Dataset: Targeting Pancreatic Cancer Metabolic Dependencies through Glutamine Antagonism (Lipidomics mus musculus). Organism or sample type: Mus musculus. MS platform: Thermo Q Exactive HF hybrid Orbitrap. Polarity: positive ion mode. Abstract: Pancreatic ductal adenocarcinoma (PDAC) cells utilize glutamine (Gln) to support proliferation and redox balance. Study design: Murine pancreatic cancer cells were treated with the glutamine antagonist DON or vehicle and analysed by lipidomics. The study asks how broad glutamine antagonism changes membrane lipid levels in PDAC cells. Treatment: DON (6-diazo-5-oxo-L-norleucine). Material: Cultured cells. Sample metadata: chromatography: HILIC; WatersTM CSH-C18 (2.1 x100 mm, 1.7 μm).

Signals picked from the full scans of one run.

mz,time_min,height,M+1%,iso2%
366.2768,4.63,4.5e4,23,-
669.2216,4.63,3.6e4,55,38
393.2972,4.65,1.0e5,24,-
504.3373,4.65,1.6e4,-,-
552.4025,4.69,3.0e4,36,-
475.3896,4.71,2.1e4,37,-
383.2140,4.74,2.6e4,-,-
578.4181,4.74,2.5e4,-,-
535.8834,4.76,8.2e4,-,-
537.9152,4.76,5.6e4,-,-
369.3473,4.76,5.2e4,26,-
554.9058,4.76,3.7e4,-,-
619.9184,4.76,2.5e4,-,-
595.9430,4.76,2.1e4,-,-
579.9080,4.76,2.0e4,-,-
576.9099,4.76,1.9e4,-,-
595.9314,4.76,1.6e4,-,-
619.8818,4.76,1.5e4,-,-
427.3394,4.78,2.1e4,-,-
369.2997,4.78,2.0e4,-,-
383.2037,4.80,2.0e5,-,-
411.3078,4.80,1.0e5,26,-
355.2606,4.80,4.9e4,25,-
361.2684,4.80,2.5e4,-,-
353.3049,4.80,1.7e4,-,-
383.3128,4.82,2.0e5,21,-
555.8894,4.82,1.8e5,18,-
597.9364,4.82,1.5e5,25,5
578.9053,4.82,1.0e5,-,-
361.3308,4.82,9.5e4,-,-
415.2727,4.82,4.2e4,25,-
459.2359,4.82,3.5e4,-,-
553.8940,4.82,3.5e4,-,-
424.2640,4.82,3.3e4,-,-
537.9514,4.82,2.8e4,-,-
729.5637,4.82,2.4e4,61,-
415.3964,4.82,2.3e4,-,-
566.1955,4.82,1.8e4,56,-
497.2759,4.82,1.6e4,-,-
421.2896,4.82,1.6e4,-,-
397.2453,4.82,1.6e4,-,-
496.3781,4.87,1.5e5,36,-
425.3232,4.87,1.3e5,23,-
384.3231,4.87,9.8e4,36,-
403.3414,4.87,7.1e4,23,12
449.4461,4.87,3.1e4,-,-
441.2974,4.87,2.4e4,-,-
420.3943,4.89,1.5e5,31,-
433.3784,4.89,5.2e4,30,-
681.5999,4.89,4.2e4,-,-
435.4304,4.89,3.0e4,-,-
491.4314,4.89,2.3e4,-,-
437.3232,4.91,5.1e4,19,-
473.2645,4.91,4.6e4,27,-
409.2295,4.91,3.3e4,-,-
426.4664,4.91,2.0e4,-,-
479.3266,4.91,1.7e4,37,-
383.2637,4.91,1.5e4,-,-
381.2760,4.93,1.7e5,20,8
450.2795,4.93,8.5e4,30,-
485.2516,4.93,5.6e4,30,-
419.2750,4.93,5.3e4,28,-
360.3469,4.93,4.6e4,17,-
384.2069,4.93,4.0e4,14,-
441.2884,4.93,3.7e4,31,-
387.2841,4.93,3.4e4,-,-
755.5794,4.93,2.6e4,49,-
508.2382,4.93,2.0e4,-,-
535.2579,4.93,1.6e4,-,-
507.2338,4.95,3.2e4,-,-
592.2107,4.95,2.6e4,58,-
538.1445,4.95,2.5e4,-,-
428.2489,4.95,1.9e4,-,-
657.4698,4.95,1.5e4,-,-
447.3555,4.98,1.9e5,22,-
427.3391,4.98,1.2e5,26,-
512.4783,4.98,7.0e4,38,-
526.4941,4.98,5.9e4,31,-
401.3410,4.98,2.4e4,-,-
521.1180,4.98,2.2e4,38,-
418.3102,4.98,1.6e4,-,-
419.8530,4.98,1.5e4,-,-
405.3571,5.00,3.6e4,30,-
370.3311,5.00,1.9e4,-,-
362.3052,5.02,5.5e4,27,-
520.3686,5.02,3.6e4,43,-
504.3371,5.02,1.7e4,-,-
399.3576,5.04,1.8e4,-,-
420.3947,5.06,3.6e4,-,-
433.3788,5.06,1.6e4,-,-
537.9154,5.13,3.4e4,-,-
574.9114,5.13,2.3e4,-,-
554.9057,5.13,2.3e4,-,-
593.9060,5.13,1.7e4,-,-
622.4446,5.13,1.7e4,35,-
478.8649,5.13,1.6e4,-,-
534.8856,5.13,1.5e4,-,-
537.9517,5.13,1.4e4,-,-
401.3413,5.17,6.2e4,32,-
393.4201,5.19,3.2e4,30,-
